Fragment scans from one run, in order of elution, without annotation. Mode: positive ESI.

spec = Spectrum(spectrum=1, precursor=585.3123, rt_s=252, m_z=[195.0359, 585.3099, 116.9676, 134.9791], abundance=[100, 13, 11, 2])

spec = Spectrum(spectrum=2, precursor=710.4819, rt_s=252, m_z=[710.4866, 625.4272, 650.3680, 650.1520, 100.1162, 693.3946, 693.3686, 147.1355, 59.0614, 59.0676], abundance=[100, 46, 38, 17, 9, 9, 3, 3, 2, 2])

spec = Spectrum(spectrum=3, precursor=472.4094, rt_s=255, m_z=[472.4104, 59.0628, 413.2765, 455.2650, 437.3497, 411.2441, 411.3185, 350.2111, 195.0411, 437.3969, 391.4007, 419.2896, 413.2542, 399.2676, 352.2702, 139.1077, 322.0042], abundance=[100, 37, 12, 4, 4, 4, 4, 4, 4, 4, 3, 3, 3, 3, 3, 2, 1])

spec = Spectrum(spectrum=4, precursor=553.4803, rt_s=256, m_z=[489.4625, 517.4677, 535.4759, 433.2585, 59.0618, 535.5001, 535.4608, 499.4478, 451.2597, 493.2442, 509.3369, 536.4744, 195.0364, 517.4477, 282.0740, 471.3465, 471.4691, 255.2438, 245.2290, 433.3722, 104.1124, 456.1487, 255.2226, 456.1251, 349.3334, 125.1101, 97.1020], abundance=[100, 84, 46, 36, 25, 23, 21, 16, 16, 16, 13, 12, 12, 12, 10, 9, 9, 9, 9, 9, 7, 7, 6, 6, 5, 3, 3])

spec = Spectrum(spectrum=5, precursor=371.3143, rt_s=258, m_z=[195.0367, 116.9681, 59.0629, 329.0016, 310.9968, 371.3121, 129.0532, 268.9482, 232.9818, 147.0653, 268.2626, 134.9815, 241.1840, 353.0418, 111.0428, 295.0041, 293.0076, 192.9012, 311.0224, 259.1832, 310.9388, 204.9772, 177.1385, 101.0604, 267.0074], abundance=[100, 45, 29, 18, 17, 16, 13, 9, 8, 8, 8, 8, 6, 6, 5, 5, 5, 4, 3, 3, 3, 2, 2, 2, 2])

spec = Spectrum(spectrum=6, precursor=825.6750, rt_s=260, m_z=[541.3954, 825.6736, 808.6454, 175.1332, 233.1757, 291.2181, 117.0919, 349.2595], abundance=[100, 69, 34, 9, 7, 5, 4, 3])

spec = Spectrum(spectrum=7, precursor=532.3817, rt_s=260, m_z=[532.3806, 352.2521, 370.3320, 195.0387, 497.3945, 352.2738, 325.3095, 515.3437, 353.2944, 412.2773, 95.0836, 338.3499, 100.1150, 129.0518, 351.2567, 412.3048, 353.3170, 338.1527, 101.0585, 253.1038, 238.0900, 57.0769, 127.0991, 369.2735, 289.2980, 59.0643, 195.1425, 97.0652], abundance=[100, 22, 22, 19, 18, 15, 15, 14, 13, 12, 8, 8, 7, 6, 6, 4, 4, 4, 3, 3, 3, 3, 2, 2, 2, 2, 1, 1])

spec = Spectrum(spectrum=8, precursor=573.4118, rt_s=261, m_z=[573.4091, 195.0372, 59.0624, 513.1984, 116.9742, 453.2011, 411.0148, 295.2357, 223.1502, 59.0719, 182.1845, 359.1573], abundance=[100, 25, 16, 11, 10, 4, 4, 3, 3, 2, 2, 1])

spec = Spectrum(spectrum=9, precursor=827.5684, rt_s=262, m_z=[827.5628, 767.4631, 767.4373, 767.4833, 100.1134, 542.3992, 824.9077, 543.3948, 810.5706, 664.3636, 184.0788, 541.3972, 810.6991, 809.5402, 708.3819, 83.0871, 543.4263, 809.6044, 633.1659, 632.1676, 304.0113, 304.0364, 810.6279, 765.3321, 542.3764, 184.0697, 326.3071, 234.1820, 633.2184, 201.1058, 571.1861, 233.1820], abundance=[100, 11, 7, 5, 5, 5, 3, 3, 3, 3, 2, 2, 2, 2, 2, 2, 2, 1, 1, 1, 1, 1, 1, 1, 1, 1, 1, 1, 1, 1, 1, 1])

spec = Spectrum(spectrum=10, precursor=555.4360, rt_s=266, m_z=[555.4395, 356.0713, 59.0629, 372.0984, 371.1007, 519.4896, 195.0371, 390.9768, 267.0031, 537.4465, 497.2791, 435.0451, 390.9461, 207.0347, 391.0005, 342.0077, 223.0629, 538.2745, 538.3826], abundance=[100, 100, 49, 30, 29, 26, 24, 22, 18, 13, 13, 12, 11, 8, 7, 7, 6, 4, 4])

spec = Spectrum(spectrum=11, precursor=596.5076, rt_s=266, m_z=[596.5084, 561.4848, 579.4826, 543.4689, 419.3552, 525.4802, 578.4759, 515.4797, 263.2381, 245.2317, 281.2423, 402.2020, 133.0896, 165.1268, 279.2216, 525.4641, 100.1120, 155.0750, 497.2712, 327.1992, 341.3514, 307.2505, 401.2219, 177.1082, 335.2760, 577.6089, 577.6599, 59.0629, 515.4986, 497.4837], abundance=[100, 83, 80, 32, 15, 9, 6, 6, 6, 5, 4, 4, 4, 4, 4, 3, 3, 3, 3, 3, 2, 2, 2, 2, 2, 2, 2, 2, 2, 2])

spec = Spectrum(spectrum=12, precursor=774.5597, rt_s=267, m_z=[774.5577, 756.5504, 184.0730], abundance=[100, 50, 23])

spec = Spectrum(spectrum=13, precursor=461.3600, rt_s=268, m_z=[419.3511, 461.3590, 443.3551, 177.0542, 149.0585, 179.0689, 425.3452, 195.0332, 383.3264, 153.0547, 444.2937, 401.3371, 139.0397, 219.0966, 125.0598, 401.3591], abundance=[100, 54, 36, 12, 8, 6, 5, 4, 3, 3, 3, 3, 3, 2, 2, 2])

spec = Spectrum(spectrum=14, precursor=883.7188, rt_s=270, m_z=[599.4313, 883.7183, 866.6965, 175.1339, 233.1736, 291.2179, 117.0905, 349.2599], abundance=[100, 72, 31, 8, 6, 4, 4, 3])

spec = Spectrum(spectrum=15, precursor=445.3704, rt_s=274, m_z=[445.3689, 427.3573, 167.0682, 428.3635, 340.9941, 297.0016, 195.0325, 165.0903, 217.1258, 410.3745, 189.0865, 193.0853, 177.0928, 307.2977, 203.1037, 312.3019, 314.9909, 149.1020, 427.4046, 384.9664, 95.0863, 175.0792, 341.0094, 189.1243, 429.0852, 231.1376, 207.0941, 280.9753, 109.1046, 417.3354, 410.2159, 385.3251, 417.3651, 83.0867, 203.1358, 97.0992], abundance=[100, 33, 17, 17, 5, 5, 5, 4, 4, 4, 3, 3, 3, 3, 3, 3, 2, 2, 2, 2, 2, 2, 2, 2, 2, 2, 2, 2, 2, 2, 2, 2, 1, 1, 1, 1])

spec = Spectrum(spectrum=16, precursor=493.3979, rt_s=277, m_z=[59.0628, 493.4029, 420.2319, 239.0050, 476.3021, 433.0375, 251.0457, 238.9873, 425.1711, 195.0379, 476.2775, 156.1051], abundance=[100, 98, 74, 48, 41, 33, 19, 12, 11, 9, 9, 7])

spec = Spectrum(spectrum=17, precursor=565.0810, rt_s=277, m_z=[371.0522, 195.0359, 329.0109, 565.0880, 116.9696, 310.9985, 268.9466, 353.0422], abundance=[100, 35, 14, 10, 6, 5, 4, 4])

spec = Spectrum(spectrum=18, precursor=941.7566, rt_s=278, m_z=[657.4752, 941.7554, 924.7291, 175.1330, 233.1747, 291.2146, 117.0925, 349.2513, 407.2979], abundance=[100, 91, 30, 6, 6, 4, 3, 2, 2])

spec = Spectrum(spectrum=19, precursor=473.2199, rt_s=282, m_z=[417.1581, 473.2201, 147.0206, 361.0960, 305.0336, 165.0307, 229.0023, 147.1169, 210.9921, 117.0107], abundance=[100, 40, 14, 13, 6, 6, 6, 5, 4, 2])

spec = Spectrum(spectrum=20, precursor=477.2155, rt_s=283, m_z=[417.1584, 335.1764, 361.0952, 279.1154, 271.2044, 223.0502, 305.0341, 215.1432, 243.1751, 477.2129, 213.1632, 205.0423, 159.0807, 193.0417], abundance=[100, 65, 47, 34, 21, 20, 19, 14, 4, 3, 3, 3, 3, 3])

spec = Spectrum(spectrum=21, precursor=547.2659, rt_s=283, m_z=[547.2686, 427.0076, 445.0177, 59.0624, 487.0358, 427.0281, 324.8991, 59.0701, 380.9067, 324.9157], abundance=[100, 14, 9, 9, 6, 4, 3, 2, 1, 1])

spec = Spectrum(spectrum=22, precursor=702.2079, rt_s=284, m_z=[702.2142, 355.0683, 371.1029, 445.1185, 429.0896, 341.0229, 644.2888, 281.0502, 643.2948, 266.9978, 297.0839, 445.1441, 223.0611, 644.3156, 325.0103, 207.0331, 667.1495, 667.1887, 463.1272, 341.0421, 643.3262, 359.0214, 661.2849, 644.3731, 223.0771, 443.7616, 184.0723, 600.0215, 643.2438, 250.9778, 415.0422, 643.2629], abundance=[100, 85, 79, 56, 51, 27, 20, 19, 18, 16, 12, 11, 11, 10, 9, 8, 7, 6, 6, 6, 6, 4, 4, 4, 3, 3, 3, 3, 2, 2, 2, 2])

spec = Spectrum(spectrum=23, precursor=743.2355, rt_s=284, m_z=[743.2278, 683.5072, 59.0626, 683.5368, 619.1545, 500.4466, 341.0126, 123.0885, 184.0818, 123.0966], abundance=[100, 18, 12, 4, 4, 3, 3, 2, 1, 1])

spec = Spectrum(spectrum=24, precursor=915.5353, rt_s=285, m_z=[797.4317, 237.0815, 295.1335, 857.4912, 915.5433, 816.3420, 679.3577, 195.0356, 857.4592, 855.3100, 579.2505, 643.2822, 621.3073, 815.3578, 318.0942, 855.1970, 219.1691, 855.2766, 116.9669, 275.0853, 811.2249, 855.4205, 811.1974, 721.3557, 196.0416], abundance=[100, 90, 64, 48, 45, 22, 21, 20, 17, 13, 6, 6, 5, 5, 4, 4, 4, 4, 3, 3, 3, 2, 2, 2, 2])

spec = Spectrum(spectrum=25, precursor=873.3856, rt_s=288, m_z=[253.0902, 679.3613, 195.0361, 59.0638, 815.3288, 873.3764, 829.3188, 815.3668], abundance=[100, 97, 34, 8, 6, 6, 4, 3])

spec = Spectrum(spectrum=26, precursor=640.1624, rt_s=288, m_z=[623.3120, 511.1885, 567.2509, 510.1862, 622.3120, 566.2486, 455.1261, 454.1248, 336.1799, 509.1813, 223.0513, 280.1171, 337.1833, 279.1139, 335.1759, 224.0552, 272.2084, 281.1195, 453.1225, 271.2050, 621.3172], abundance=[100, 31, 30, 21, 16, 11, 7, 7, 5, 4, 4, 4, 4, 4, 3, 3, 3, 2, 2, 2, 2])

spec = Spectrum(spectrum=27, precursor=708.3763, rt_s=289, m_z=[708.3745, 621.3068, 88.0769, 509.1810, 565.2404, 706.1082], abundance=[100, 15, 11, 2, 1, 1])

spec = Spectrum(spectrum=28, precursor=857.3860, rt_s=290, m_z=[237.0824, 857.3822, 195.0356, 116.9672], abundance=[100, 46, 25, 2])

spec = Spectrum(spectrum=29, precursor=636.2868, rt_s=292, m_z=[619.2891, 337.1589, 621.3033, 509.1781, 619.3841, 621.3491, 636.2891, 619.2431, 565.2436, 321.1537, 533.2348, 184.0796, 522.9540, 510.2098, 265.0983, 349.1648, 544.4965, 321.1793], abundance=[100, 22, 16, 9, 7, 6, 5, 5, 5, 5, 4, 4, 4, 3, 3, 3, 3, 2])

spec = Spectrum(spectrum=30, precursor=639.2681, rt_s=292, m_z=[622.3079, 566.2473, 510.1857, 509.1827, 454.1251, 565.2453, 336.1799, 453.1212, 621.3073, 335.1765, 279.1140, 223.0521, 623.9448, 280.1174, 272.2087, 271.2056, 224.0553, 620.3187, 215.1431, 397.0586, 398.0615], abundance=[100, 39, 34, 20, 12, 10, 10, 9, 9, 8, 7, 6, 6, 6, 6, 5, 4, 3, 2, 2, 2])

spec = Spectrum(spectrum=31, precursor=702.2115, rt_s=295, m_z=[184.0733, 702.2109, 355.0703, 371.1017, 429.0869, 445.1183, 341.0175, 643.2857, 644.2949, 281.0516, 223.0645, 266.9986, 667.1650, 297.0820, 509.1828, 621.3151, 519.1343, 315.0952, 453.1232, 667.2039, 207.0359], abundance=[100, 85, 56, 47, 36, 33, 24, 23, 20, 16, 16, 11, 9, 8, 6, 4, 4, 4, 4, 3, 3])

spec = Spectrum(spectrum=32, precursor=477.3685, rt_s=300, m_z=[477.3686, 59.0634, 417.1597, 335.1757, 195.0366, 279.1123, 417.3301, 445.3790, 416.9605, 305.0293, 361.0956, 459.2717, 239.1470, 356.9934, 445.3552, 271.2074, 283.2224, 215.1539, 195.0501], abundance=[100, 61, 15, 9, 5, 4, 4, 3, 3, 3, 3, 2, 2, 2, 2, 2, 1, 1, 1])

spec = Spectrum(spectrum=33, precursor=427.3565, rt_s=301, m_z=[427.3563, 165.0899, 410.3359, 205.1216, 177.0896, 275.2068, 251.1639, 203.1050, 410.3914, 231.1394, 191.1068, 166.0956, 345.2613, 151.0785, 294.2167, 163.1124, 399.3415, 137.0952, 392.3274, 59.0637, 149.1004, 109.1065, 324.9072, 180.1081, 252.1647, 233.1558, 409.3064, 409.3521, 175.1085, 385.3416, 357.2776, 188.1170, 57.0738, 303.2343, 289.2148, 85.1029], abundance=[100, 98, 80, 14, 13, 11, 11, 11, 10, 9, 8, 8, 8, 7, 7, 7, 7, 6, 5, 5, 5, 5, 5, 5, 4, 4, 4, 4, 4, 4, 4, 4, 4, 4, 3, 3])

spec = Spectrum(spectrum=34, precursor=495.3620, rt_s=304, m_z=[419.3532, 153.0534, 374.9825, 169.0475, 217.0090, 125.0593, 418.1404, 363.3302, 301.0714, 59.0626, 478.2952], abundance=[100, 25, 8, 7, 6, 4, 4, 4, 3, 3, 2])

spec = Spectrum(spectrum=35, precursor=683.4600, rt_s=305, m_z=[683.4587, 622.3134, 623.3091, 59.0621, 621.3089, 195.0344, 253.0850, 237.0750, 665.5049, 623.4196, 623.4584, 384.2469, 563.2909, 489.3090, 650.4110, 545.2643, 545.3071, 489.3761, 383.2337, 371.0621], abundance=[100, 12, 12, 7, 4, 3, 3, 3, 2, 2, 2, 2, 2, 2, 2, 2, 2, 1, 1, 1])

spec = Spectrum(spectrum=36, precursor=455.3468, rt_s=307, m_z=[455.3486, 397.3243, 428.3690, 261.1128, 232.9940, 397.3058, 428.3902, 397.3592, 175.0074, 335.0509, 414.2569, 59.0622, 232.9720, 150.0453, 148.8841], abundance=[100, 8, 6, 5, 5, 5, 4, 2, 2, 2, 1, 1, 1, 1, 1])

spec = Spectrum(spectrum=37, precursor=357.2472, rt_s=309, m_z=[357.2478, 348.2431, 162.9457, 340.3597, 236.2369, 340.3410, 222.0231, 118.9180, 264.2764, 135.9286, 59.0631, 264.2580, 102.9286, 104.1097, 86.1038, 297.0044, 240.0380, 184.0708, 93.0708, 86.0939], abundance=[100, 40, 34, 20, 14, 12, 10, 10, 6, 4, 4, 3, 3, 2, 2, 2, 1, 1, 1, 1])

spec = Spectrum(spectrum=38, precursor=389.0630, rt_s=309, m_z=[195.0362, 116.9681, 371.0554, 389.0669, 134.9789, 152.9903], abundance=[100, 27, 19, 7, 5, 2])

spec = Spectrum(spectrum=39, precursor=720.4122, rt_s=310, m_z=[720.4104, 514.4518, 638.4418, 100.1119, 621.3146, 184.0724, 514.4831, 617.4164, 697.5118, 83.0896, 697.5359, 621.2781, 474.4715], abundance=[100, 14, 12, 9, 8, 6, 5, 3, 2, 2, 2, 1, 1])

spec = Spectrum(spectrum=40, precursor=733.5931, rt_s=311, m_z=[675.5420, 184.0734, 733.5909], abundance=[100, 36, 11])

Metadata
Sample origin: Homo sapiens
Study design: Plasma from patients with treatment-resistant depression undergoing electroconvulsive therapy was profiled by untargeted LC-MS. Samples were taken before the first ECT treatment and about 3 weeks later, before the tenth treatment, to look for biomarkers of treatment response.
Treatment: electroconvulsive therapy
Clinical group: treatment-resistant depression
Method: QTOF positive mode
Time: baseline before first ECT
Material: blood plasma
Dataset: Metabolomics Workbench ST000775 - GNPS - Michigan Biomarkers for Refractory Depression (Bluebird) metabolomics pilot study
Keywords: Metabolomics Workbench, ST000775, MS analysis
